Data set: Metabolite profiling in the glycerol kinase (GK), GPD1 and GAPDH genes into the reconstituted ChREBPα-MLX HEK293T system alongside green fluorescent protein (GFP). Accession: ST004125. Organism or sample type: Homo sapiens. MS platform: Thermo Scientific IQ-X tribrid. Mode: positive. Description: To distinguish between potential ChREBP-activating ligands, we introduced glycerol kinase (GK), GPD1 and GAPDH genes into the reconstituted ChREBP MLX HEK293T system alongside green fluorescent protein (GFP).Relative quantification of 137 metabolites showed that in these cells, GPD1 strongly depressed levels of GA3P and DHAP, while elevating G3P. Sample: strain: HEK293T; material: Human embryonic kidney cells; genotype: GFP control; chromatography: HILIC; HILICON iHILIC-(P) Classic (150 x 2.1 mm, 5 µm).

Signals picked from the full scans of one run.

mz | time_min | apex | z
269.081 | 6.80 | 1.3e5 | -
129.102 | 6.80 | 1.1e5 | -
247.167 | 6.80 | 8.5e4 | -
166.072 | 6.80 | 5.7e4 | -
82.065 | 6.80 | 5.6e4 | -
267.101 | 6.80 | 4.8e4 | -
176.105 | 6.80 | 3.9e4 | -
385.220 | 6.82 | 4.7e5 | 1
293.081 | 6.82 | 3.9e5 | -
290.135 | 6.82 | 3.5e5 | -
357.214 | 6.82 | 3.3e5 | 1
294.112 | 6.82 | 3.1e5 | -
132.077 | 6.82 | 2.5e5 | -
332.076 | 6.82 | 2.5e5 | -
234.077 | 6.82 | 2.3e5 | -
190.108 | 6.82 | 2.2e5 | -
266.056 | 6.82 | 2.1e5 | -
100.112 | 6.82 | 1.8e5 | -
168.066 | 6.82 | 1.7e5 | -
208.170 | 6.82 | 1.5e5 | -
306.063 | 6.82 | 1.5e5 | -
360.141 | 6.82 | 1.3e5 | -
95.060 | 6.82 | 1.2e5 | -
150.055 | 6.82 | 1.2e5 | -
236.059 | 6.82 | 1.2e5 | -
202.180 | 6.82 | 9.4e4 | -
155.082 | 6.82 | 9.3e4 | -
317.078 | 6.82 | 8.8e4 | -
260.149 | 6.82 | 8.5e4 | -
300.069 | 6.82 | 8.4e4 | -
167.082 | 6.82 | 8.2e4 | -
283.096 | 6.82 | 7.7e4 | -
207.124 | 6.82 | 7.6e4 | -
332.146 | 6.82 | 7.5e4 | -
316.187 | 6.82 | 7.3e4 | -
864.383 | 6.82 | 5.9e4 | -
369.225 | 6.82 | 4.8e4 | -
166.098 | 6.82 | 4.7e4 | -
388.055 | 6.82 | 4.5e4 | -
299.101 | 6.82 | 4.4e4 | -
127.087 | 6.82 | 4.4e4 | -
126.055 | 6.82 | 4.4e4 | -
407.178 | 6.82 | 4.4e4 | -
200.184 | 6.82 | 4.1e4 | -
214.099 | 6.82 | 3.8e4 | -
128.144 | 6.82 | 3.7e4 | -
177.070 | 6.82 | 3.4e4 | -
233.114 | 6.85 | 5.9e5 | -
208.064 | 6.85 | 5.1e5 | -
231.098 | 6.85 | 4.6e5 | 1
250.051 | 6.85 | 4.0e5 | 1
227.103 | 6.85 | 3.8e5 | -
122.081 | 6.85 | 3.7e5 | -
83.060 | 6.85 | 3.1e5 | -
123.055 | 6.85 | 2.4e5 | -
180.087 | 6.85 | 2.3e5 | -
76.039 | 6.85 | 2.2e5 | -
74.096 | 6.85 | 1.8e5 | -
233.059 | 6.85 | 1.8e5 | -
194.118 | 6.85 | 1.7e5 | -
286.140 | 6.85 | 1.7e5 | -
100.039 | 6.85 | 1.6e5 | -
99.055 | 6.85 | 1.6e5 | -
216.087 | 6.85 | 1.6e5 | -
158.154 | 6.85 | 1.5e5 | -
218.114 | 6.85 | 1.5e5 | -
235.075 | 6.85 | 1.3e5 | -
288.203 | 6.85 | 1.3e5 | -
321.949 | 6.85 | 1.3e5 | -
371.241 | 6.85 | 1.2e5 | -
116.075 | 6.85 | 1.2e5 | -
88.076 | 6.85 | 1.2e5 | -
134.027 | 6.85 | 1.1e5 | -
246.109 | 6.85 | 1.0e5 | -
188.176 | 6.85 | 1.0e5 | -
194.154 | 6.85 | 8.7e4 | -
322.036 | 6.85 | 8.5e4 | -
260.197 | 6.85 | 7.5e4 | -
239.139 | 6.85 | 7.4e4 | -
304.133 | 6.85 | 6.3e4 | -
112.087 | 6.85 | 6.3e4 | -
290.172 | 6.85 | 5.9e4 | -
220.647 | 6.85 | 5.9e4 | -
246.134 | 6.85 | 5.8e4 | -
247.104 | 6.85 | 5.7e4 | -
115.123 | 6.85 | 5.5e4 | -
165.114 | 6.85 | 5.2e4 | -
226.181 | 6.85 | 4.9e4 | -
279.048 | 6.85 | 4.9e4 | -
179.064 | 6.85 | 4.7e4 | -
344.194 | 6.85 | 4.6e4 | -
186.124 | 6.85 | 4.6e4 | -
169.097 | 6.85 | 4.3e4 | -
226.144 | 6.85 | 3.9e4 | -
375.181 | 6.85 | 3.6e4 | -
277.104 | 6.85 | 3.6e4 | -
158.081 | 6.85 | 3.4e4 | -
184.074 | 6.88 | 4.7e5 | -
328.151 | 6.88 | 1.8e5 | 1
283.042 | 6.88 | 1.7e5 | -
294.119 | 6.88 | 1.3e5 | -
304.151 | 6.88 | 8.1e4 | -
274.188 | 6.88 | 7.2e4 | -
220.082 | 6.88 | 6.8e4 | -
249.158 | 6.88 | 5.6e4 | -
300.203 | 6.88 | 4.5e4 | -
290.242 | 6.88 | 4.2e4 | -
136.043 | 6.88 | 3.6e4 | -
343.170 | 6.88 | 3.5e4 | -
134.081 | 6.90 | 4.8e5 | 1
148.004 | 6.90 | 4.3e5 | -
266.124 | 6.90 | 3.1e5 | -
163.978 | 6.90 | 3.0e5 | -
398.034 | 6.90 | 2.3e5 | -
168.077 | 6.90 | 2.1e5 | -
265.086 | 6.90 | 2.0e5 | -
539.023 | 6.90 | 1.8e5 | -
523.049 | 6.90 | 1.7e5 | -
574.096 | 6.90 | 1.5e5 | -
352.093 | 6.90 | 1.3e5 | -
773.077 | 6.90 | 1.2e5 | -
195.080 | 6.90 | 1.1e5 | -
399.188 | 6.90 | 9.2e4 | -
285.120 | 6.90 | 6.9e4 | -
914.066 | 6.90 | 5.4e4 | -
201.621 | 6.90 | 4.4e4 | -
243.145 | 6.90 | 3.8e4 | -
320.092 | 6.90 | 3.8e4 | -
876.110 | 6.93 | 6.3e5 | 1
127.021 | 6.93 | 4.6e5 | -
753.093 | 6.93 | 2.3e5 | -
414.008 | 6.93 | 8.5e4 | -
789.052 | 6.93 | 5.7e4 | -
880.104 | 6.93 | 3.9e4 | -
125.650 | 6.93 | 3.4e4 | -
995.168 | 6.95 | 4.2e5 | -
380.113 | 6.95 | 2.7e5 | 1
747.137 | 6.95 | 2.2e5 | -
997.166 | 6.95 | 1.4e5 | -
207.639 | 6.95 | 8.8e4 | -
102.058 | 6.98 | 2.4e5 | 1
370.096 | 6.98 | 1.7e5 | -
127.019 | 6.98 | 1.4e5 | -
162.076 | 7.00 | 1.8e5 | -
98.060 | 7.00 | 1.0e5 | -
175.072 | 7.00 | 6.3e4 | -
119.720 | 7.00 | 5.5e4 | -
247.110 | 7.00 | 4.0e4 | -
482.406 | 7.00 | 3.5e4 | -
307.119 | 7.00 | 3.4e4 | -
290.135 | 7.02 | 2.4e5 | -
197.104 | 7.02 | 2.1e5 | -
782.394 | 7.02 | 2.0e5 | -
782.595 | 7.02 | 1.6e5 | -
405.144 | 7.02 | 1.3e5 | -
308.115 | 7.02 | 1.1e5 | -
249.108 | 7.02 | 1.1e5 | -
782.795 | 7.02 | 9.4e4 | -
320.146 | 7.02 | 9.3e4 | -
977.742 | 7.02 | 7.9e4 | -
198.043 | 7.02 | 7.5e4 | -
238.075 | 7.02 | 7.2e4 | -
977.491 | 7.02 | 6.7e4 | -
781.993 | 7.02 | 6.5e4 | -
97.076 | 7.02 | 6.5e4 | -
246.181 | 7.02 | 6.4e4 | -
75.057 | 7.02 | 6.0e4 | -
120.413 | 7.02 | 5.7e4 | -
359.204 | 7.02 | 4.3e4 | -
414.272 | 7.02 | 3.7e4 | -
299.135 | 7.02 | 3.6e4 | -
180.077 | 7.02 | 3.5e4 | -
146.081 | 7.05 | 6.6e5 | 1
233.113 | 7.05 | 5.9e5 | 1
130.086 | 7.05 | 5.1e5 | -
196.064 | 7.05 | 4.9e5 | -
234.097 | 7.05 | 3.7e5 | 1
176.128 | 7.05 | 1.2e5 | -
786.601 | 7.05 | 8.1e4 | -
384.151 | 7.05 | 6.6e4 | -
179.037 | 7.05 | 6.1e4 | -
236.059 | 7.05 | 5.6e4 | -
428.262 | 7.05 | 4.3e4 | -
246.109 | 7.05 | 3.9e4 | -
788.614 | 7.05 | 3.9e4 | -
746.606 | 7.05 | 3.8e4 | -
299.091 | 7.05 | 3.7e4 | -
214.100 | 7.05 | 3.7e4 | -
758.570 | 7.05 | 3.5e4 | -
148.097 | 7.07 | 5.3e5 | -
193.064 | 7.07 | 5.2e5 | 1
265.031 | 7.07 | 4.8e5 | 1
241.130 | 7.07 | 2.7e5 | -
276.119 | 7.07 | 2.6e5 | -
214.091 | 7.07 | 2.4e5 | -
171.077 | 7.07 | 2.1e5 | -
596.217 | 7.07 | 1.7e5 | 1
190.082 | 7.07 | 1.3e5 | -
290.064 | 7.07 | 1.1e5 | -
289.052 | 7.07 | 9.8e4 | -
382.173 | 7.07 | 9.0e4 | -
458.225 | 7.07 | 8.1e4 | -
732.554 | 7.07 | 6.6e4 | -
290.171 | 7.07 | 5.0e4 | -
189.101 | 7.07 | 4.9e4 | -
166.073 | 7.07 | 4.5e4 | -
173.056 | 7.07 | 4.4e4 | -
222.098 | 7.07 | 4.4e4 | -
247.129 | 7.07 | 4.3e4 | -
389.240 | 7.07 | 4.2e4 | -
129.066 | 7.10 | 6.0e5 | -
258.110 | 7.10 | 3.6e5 | -
233.063 | 7.10 | 3.0e5 | -
206.048 | 7.10 | 2.6e5 | -
194.085 | 7.10 | 2.4e5 | -
249.037 | 7.10 | 2.4e5 | -
368.157 | 7.10 | 2.2e5 | 1
342.167 | 7.10 | 2.1e5 | -
422.106 | 7.10 | 1.5e5 | -
228.087 | 7.10 | 8.5e4 | -
302.135 | 7.10 | 8.2e4 | -
406.133 | 7.10 | 7.8e4 | -
228.038 | 7.10 | 7.8e4 | -
359.229 | 7.10 | 7.7e4 | -
198.088 | 7.10 | 6.7e4 | -
346.162 | 7.10 | 6.1e4 | -
369.225 | 7.10 | 6.0e4 | -
310.107 | 7.10 | 4.7e4 | -
170.081 | 7.10 | 3.9e4 | -
87.044 | 7.10 | 3.7e4 | -
169.986 | 7.10 | 3.6e4 | -
432.246 | 7.13 | 6.4e5 | 1
234.077 | 7.13 | 4.0e5 | 1
219.027 | 7.13 | 3.0e5 | -
203.053 | 7.13 | 2.7e5 | -
88.112 | 7.13 | 2.4e5 | -
173.092 | 7.13 | 2.0e5 | 1
400.256 | 7.13 | 1.5e5 | -
230.122 | 7.13 | 1.4e5 | -
157.097 | 7.13 | 1.3e5 | -
218.114 | 7.13 | 1.3e5 | -
209.069 | 7.13 | 9.1e4 | -
309.095 | 7.13 | 8.8e4 | -
539.330 | 7.13 | 8.3e4 | -
101.060 | 7.13 | 7.5e4 | -
174.088 | 7.13 | 7.4e4 | -
273.108 | 7.13 | 7.0e4 | -
346.048 | 7.13 | 6.9e4 | -
341.219 | 7.13 | 6.0e4 | -
150.055 | 7.13 | 5.9e4 | -
407.076 | 7.13 | 5.0e4 | -
226.181 | 7.13 | 4.3e4 | -
195.123 | 7.13 | 4.2e4 | -
155.082 | 7.13 | 4.0e4 | -
321.123 | 7.15 | 4.5e5 | 1
177.069 | 7.15 | 3.6e5 | -
389.215 | 7.15 | 3.3e5 | 1
290.081 | 7.15 | 3.3e5 | -
266.056 | 7.15 | 2.6e5 | -
291.119 | 7.15 | 2.6e5 | 1
313.115 | 7.15 | 2.3e5 | -
148.043 | 7.15 | 1.9e5 | -
199.624 | 7.15 | 1.3e5 | -
288.167 | 7.15 | 1.2e5 | -
261.156 | 7.15 | 1.0e5 | -
270.169 | 7.15 | 7.7e4 | -
252.049 | 7.15 | 7.7e4 | -
294.062 | 7.15 | 7.1e4 | -
116.076 | 7.15 | 6.1e4 | -
306.077 | 7.15 | 5.3e4 | -
276.156 | 7.15 | 5.2e4 | -
330.074 | 7.15 | 4.6e4 | -
373.173 | 7.15 | 4.3e4 | -
218.139 | 7.15 | 4.2e4 | -
203.103 | 7.15 | 3.9e4 | -
273.054 | 7.15 | 3.8e4 | -
328.037 | 7.15 | 3.6e4 | -
260.186 | 7.15 | 3.5e4 | -
331.112 | 7.18 | 6.7e5 | 1
102.128 | 7.18 | 4.7e5 | -
351.069 | 7.18 | 1.6e5 | -
239.070 | 7.18 | 1.3e5 | -
310.036 | 7.18 | 8.6e4 | -
295.042 | 7.18 | 7.1e4 | -
335.095 | 7.18 | 6.3e4 | -
304.151 | 7.18 | 6.0e4 | -
398.241 | 7.18 | 5.3e4 | -
513.128 | 7.18 | 5.2e4 | -
260.125 | 7.18 | 5.1e4 | -
320.092 | 7.18 | 5.1e4 | -
230.079 | 7.18 | 4.6e4 | -
147.077 | 7.20 | 6.0e5 | -
219.098 | 7.20 | 4.7e5 | -
191.103 | 7.20 | 4.2e5 | -
192.040 | 7.20 | 3.9e5 | -
203.139 | 7.20 | 3.0e5 | -
810.134 | 7.20 | 2.1e5 | 1
276.048 | 7.20 | 2.0e5 | -
260.074 | 7.20 | 1.7e5 | -
371.205 | 7.20 | 1.2e5 | -
433.205 | 7.20 | 1.0e5 | -
327.131 | 7.20 | 8.9e4 | -
288.120 | 7.20 | 7.4e4 | -
385.173 | 7.20 | 6.6e4 | -
101.071 | 7.20 | 5.0e4 | -
343.154 | 7.20 | 4.9e4 | -
266.124 | 7.20 | 4.0e4 | -
248.035 | 7.23 | 6.4e5 | -
114.055 | 7.23 | 2.6e5 | -
375.188 | 7.23 | 1.2e5 | -
301.117 | 7.23 | 1.0e5 | -
381.147 | 7.23 | 9.5e4 | -
399.076 | 7.23 | 9.0e4 | -
398.169 | 7.23 | 8.3e4 | -
361.209 | 7.25 | 2.6e5 | -
171.055 | 7.25 | 9.2e4 | -
258.091 | 7.28 | 6.8e5 | -
102.128 | 7.28 | 6.6e5 | -
205.119 | 7.28 | 3.4e5 | -
96.056 | 7.28 | 3.1e5 | -
95.061 | 7.28 | 2.2e5 | -
187.108 | 7.28 | 2.0e5 | -
194.118 | 7.28 | 1.3e5 | -
270.064 | 7.30 | 7.0e5 | -
326.031 | 7.30 | 5.6e5 | -
760.585 | 7.30 | 4.4e5 | 1
230.096 | 7.30 | 4.1e5 | -
289.238 | 7.30 | 3.5e5 | -
305.048 | 7.30 | 3.4e5 | -
91.052 | 7.30 | 3.2e5 | -
351.159 | 7.30 | 2.9e5 | -
220.082 | 7.30 | 2.7e5 | -
108.056 | 7.30 | 2.2e5 | -
171.138 | 7.30 | 2.0e5 | -
100.112 | 7.30 | 1.8e5 | -
279.094 | 7.30 | 1.7e5 | -
115.123 | 7.30 | 1.6e5 | -
346.125 | 7.30 | 1.6e5 | -
343.165 | 7.33 | 3.2e5 | -
204.123 | 7.33 | 2.3e5 | -
284.080 | 7.33 | 2.0e5 | -
310.057 | 7.33 | 1.5e5 | -
82.053 | 7.33 | 8.0e4 | -
72.056 | 7.35 | 1.2e5 | -
154.059 | 7.37 | 3.8e5 | -
170.033 | 7.40 | 6.9e5 | -
797.202 | 7.40 | 4.4e5 | -
264.143 | 7.40 | 2.5e5 | -
260.172 | 7.40 | 1.0e5 | -
520.250 | 7.42 | 6.6e5 | -
115.050 | 7.42 | 4.3e5 | -
131.678 | 7.42 | 3.0e5 | -
132.478 | 7.42 | 2.5e5 | -
87.079 | 7.42 | 1.8e5 | -
493.154 | 7.42 | 1.5e5 | -
154.017 | 7.42 | 1.5e5 | -
219.134 | 7.45 | 5.7e5 | -
280.092 | 7.45 | 3.9e5 | -
479.140 | 7.45 | 2.1e5 | -
523.199 | 7.45 | 1.8e5 | -
378.117 | 7.45 | 1.3e5 | -
257.021 | 7.45 | 9.8e4 | -
184.074 | 7.47 | 1.6e5 | -
283.110 | 7.50 | 2.5e5 | -
262.103 | 7.50 | 2.1e5 | -
436.150 | 7.52 | 5.1e5 | -
77.023 | 7.54 | 5.8e5 | -
233.059 | 7.54 | 5.1e5 | -
130.062 | 7.54 | 5.0e5 | -
205.118 | 7.54 | 2.8e5 | -
190.071 | 7.54 | 2.7e5 | -
245.059 | 7.54 | 1.6e5 | -
336.088 | 7.54 | 1.5e5 | -
77.022 | 7.57 | 6.6e5 | -
401.215 | 7.57 | 2.9e5 | -
162.022 | 7.57 | 2.8e5 | -
637.157 | 7.57 | 2.2e5 | -
922.259 | 7.57 | 2.1e5 | -
233.077 | 7.59 | 6.8e5 | -
87.055 | 7.62 | 6.0e5 | -
84.046 | 7.62 | 3.3e5 | -
147.548 | 7.62 | 2.2e5 | -
85.029 | 7.62 | 2.1e5 | -
92.037 | 7.62 | 1.3e5 | -
131.034 | 7.64 | 4.2e5 | -
185.032 | 7.64 | 3.6e5 | -
159.077 | 7.66 | 4.5e5 | -
90.091 | 7.69 | 3.2e5 | -
171.077 | 7.69 | 3.1e5 | -
450.184 | 7.69 | 1.4e5 | -
73.791 | 7.71 | 6.4e5 | -
542.069 | 7.71 | 5.5e5 | -
136.062 | 7.71 | 3.2e5 | -
130.086 | 7.71 | 2.9e5 | -
73.903 | 7.71 | 1.3e5 | -
111.055 | 7.71 | 1.2e5 | -
690.114 | 7.71 | 1.2e5 | -
332.562 | 7.74 | 4.3e5 | -
428.038 | 7.74 | 2.1e5 | -
349.118 | 7.74 | 1.4e5 | -
